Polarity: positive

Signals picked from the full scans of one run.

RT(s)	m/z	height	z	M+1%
717	130.969	2.1e1	-	-
717	100.011	1.2e1	-	-
717	261.217	9.1e0	-	-
718	139.988	4.9e1	-	-
718	110.018	3.4e1	-	-
718	184.985	3.3e1	-	-
718	128.952	2.4e1	-	-
718	117.960	1.5e1	-	-
720	365.136	9.1e0	-	-
721	128.955	2.2e1	-	-
721	484.388	1.5e1	-	-
722	139.991	4.3e1	-	-
722	489.331	1.4e1	-	-
722	101.069	1.3e1	-	-
722	165.988	1.3e1	-	-
722	277.213	1.2e1	-	-
722	140.953	9.1e0	-	-
723	313.242	3.6e1	-	-
723	186.960	2.5e1	-	-
723	145.956	1.5e1	-	-
723	322.291	1.1e1	-	-
723	182.973	2.3e1	-	-
723	154.991	1.5e1	-	-
724	158.960	4.7e1	-	-
724	445.309	3.8e1	-	-
724	130.966	1.4e1	-	-
724	142.991	1.0e1	-	-
724	335.275	4.2e1	-	-
724	380.337	3.0e1	-	-
724	410.348	2.5e1	-	-
724	169.978	1.1e1	-	-
725	112.962	8.5e0	-	-
725	184.985	2.9e1	-	-
725	379.301	2.1e1	-	-
726	110.018	3.2e1	-	-
727	100.011	1.2e1	-	-
728	130.967	1.6e1	-	-
728	142.982	9.1e0	-	-
729	161.100	1.0e1	-	-
730	112.517	2.6e1	-	-
730	165.989	1.9e1	-	-
730	143.961	3.4e1	-	-
730	141.960	3.2e1	-	-
730	145.952	1.1e1	-	-
731	297.142	1.3e1	-	-
731	144.983	8.2e0	-	-
731	579.286	4.8e1	-	-
731	154.986	1.9e1	-	-
731	518.314	1.7e1	-	-
731	153.973	9.1e0	-	-
731	101.504	8.8e0	-	-
733	597.306	2.6e1	-	-
733	241.888	1.8e1	-	-
733	156.989	1.2e1	-	-
733	142.986	1.3e1	-	-
733	313.900	9.1e0	-	-
733	163.987	8.1e0	-	-
734	117.961	1.3e1	-	-
735	167.988	1.0e1	-	-
736	524.368	1.1e1	-	-
736	140.995	2.7e1	-	-
736	117.958	1.0e1	-	-
737	115.968	2.5e1	-	-
737	111.978	1.1e1	-	-
738	169.979	9.1e0	-	-
739	169.983	9.1e0	-	-
740	158.963	4.1e1	-	-
741	186.967	3.7e1	-	-
741	165.987	1.5e1	-	-
742	241.885	2.4e1	-	-
742	143.957	2.6e1	-	-
743	101.011	1.0e1	-	-
743	101.068	1.5e1	-	-
743	100.012	1.4e1	-	-
743	101.006	8.1e0	-	-
744	142.996	1.4e1	-	-
744	321.195	9.7e0	-	-
744	125.961	8.8e0	-	-
744	241.881	1.5e1	-	-
744	163.993	1.0e1	-	-
746	184.987	4.4e1	-	-
746	335.254	2.1e1	-	-
747	112.518	1.7e1	-	-
747	145.953	2.0e1	-	-
747	117.965	1.1e1	-	-
748	141.958	3.7e1	-	-
748	143.961	3.3e1	-	-
749	480.304	1.8e1	-	-
750	111.986	1.4e1	-	-
750	115.965	2.9e1	-	-
752	142.988	1.6e1	-	-
753	184.987	3.3e1	-	-
753	140.996	3.1e1	-	-
754	125.973	1.1e1	-	-
754	138.982	1.3e1	-	-
755	301.141	4.6e1	-	-
755	128.952	2.1e1	-	-
755	117.960	1.4e1	-	-
755	101.507	1.1e1	-	-
756	125.966	1.4e1	-	-
